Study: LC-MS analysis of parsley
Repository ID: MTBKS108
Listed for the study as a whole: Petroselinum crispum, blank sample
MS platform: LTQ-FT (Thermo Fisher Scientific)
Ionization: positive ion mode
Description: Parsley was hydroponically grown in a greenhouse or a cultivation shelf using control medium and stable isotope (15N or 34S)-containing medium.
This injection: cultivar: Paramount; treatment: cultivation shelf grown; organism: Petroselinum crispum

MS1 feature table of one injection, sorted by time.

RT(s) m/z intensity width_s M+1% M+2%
5227 544.3646 8.0e4 16 46 -
5227 561.6340 7.9e4 26 - -
5227 1156.8200 7.7e4 16 - -
5227 480.8125 7.6e4 24 - -
5227 960.9588 7.5e4 24 - -
5227 957.1227 6.9e4 24 - -
5227 471.3453 6.9e4 24 - -
5227 562.5126 6.7e4 27 - -
5227 358.2246 6.6e4 27 - -
5227 517.5932 6.1e4 23 - -
5227 1065.7151 6.1e4 17 - -
5227 604.4752 6.0e4 15 - -
5227 539.5975 5.6e4 18 - -
5227 963.5330 5.6e4 15 - -
5227 1010.6514 5.5e4 19 - -
5227 359.7236 5.4e4 10 - -
5227 998.6035 5.3e4 17 - -
5227 539.6199 4.8e4 9 - -
5227 1092.8408 4.5e4 23 - -
5227 599.3556 4.1e4 7 - -
5228 763.5319 1.3e5 26 - -
5228 993.6970 1.2e5 20 49 -
5228 394.9098 1.2e5 21 - -
5228 429.3152 1.2e5 20 - -
5228 1348.9174 1.1e5 20 - -
5228 482.1018 1.0e5 29 - -
5228 1253.8731 8.7e4 14 - -
5228 629.3989 7.8e4 24 - -
5228 1013.7125 7.4e4 20 - -
5228 745.5383 7.1e4 27 - -
5228 1118.8672 7.1e4 26 - -
5228 934.6581 6.9e4 16 - -
5228 460.7291 6.6e4 17 - -
5228 727.5337 5.8e4 23 51 -
5228 339.2107 5.8e4 16 - -
5228 485.3195 4.9e4 16 - -
5228 427.1903 4.7e4 14 - -
5228 714.4388 4.7e4 21 - -
5228 179.8672 4.6e4 16 - -
5228 752.5600 4.5e4 30 - -
5228 791.5524 4.4e4 17 - -
5228 767.5197 4.0e4 9 - -
5228 647.4099 3.8e4 16 - -
5230 266.1902 1.3e5 9 - -
5230 614.3993 1.3e5 24 - -
5230 560.1593 1.2e5 10 - -
5230 987.6366 1.1e5 20 64 41
5230 518.0903 1.1e5 27 - -
5230 425.2958 1.0e5 20 - -
5230 559.4496 1.0e5 27 - -
5230 471.2684 1.0e5 21 - -
5230 690.4967 9.7e4 23 - -
5230 460.7343 9.2e4 23 - -
5230 786.5169 9.2e4 21 - -
5230 325.2273 9.1e4 17 - -
5230 748.5284 8.9e4 21 - -
5230 856.5681 7.1e4 14 - -
5230 448.2597 6.4e4 27 - -
5230 564.2777 6.1e4 29 - -
5230 750.9885 5.8e4 26 - -
5230 503.3414 5.8e4 21 - -
5230 1351.4533 5.3e4 11 - -
5230 450.2239 5.2e4 29 - -
5230 220.5008 4.8e4 17 - -
5230 609.5313 4.8e4 32 - -
5230 1325.8922 4.7e4 14 - -
5230 770.5128 4.4e4 23 - -
5230 709.4518 3.2e4 22 - -
5231 613.6921 1.4e5 29 - -
5231 483.7230 1.3e5 27 - -
5231 394.9200 1.3e5 19 - -
5231 882.5822 1.2e5 23 67 42
5231 841.1250 1.1e5 24 - -
5231 483.0732 1.1e5 27 - -
5231 966.1222 1.1e5 27 - -
5231 460.7411 1.1e5 20 - -
5231 519.5874 1.1e5 29 62 -
5231 1454.0125 1.1e5 19 - -
5231 480.4913 1.1e5 26 - -
5231 481.7788 1.1e5 26 - -
5231 425.3008 1.0e5 15 - -
5231 611.6045 9.5e4 24 - -
5231 560.7581 9.5e4 27 - -
5231 368.5925 9.4e4 20 - -
5231 1005.7184 9.2e4 20 - -
5231 671.9630 9.1e4 29 45 -
5231 368.5989 7.8e4 14 - -
5231 480.1705 7.8e4 26 - -
5231 451.0710 7.7e4 26 - -
5231 834.5541 7.2e4 19 - -
5231 728.4641 7.1e4 23 - -
5231 997.5998 7.0e4 10 - -
5231 516.2308 6.9e4 27 - -
5231 900.5931 6.7e4 20 - -
5231 449.9425 6.4e4 19 - -
5231 844.0869 6.1e4 23 - -
5231 527.0725 6.1e4 19 - -
5231 591.3834 6.0e4 24 - -
5231 516.7254 5.7e4 24 - -
5231 469.3374 5.4e4 20 - -
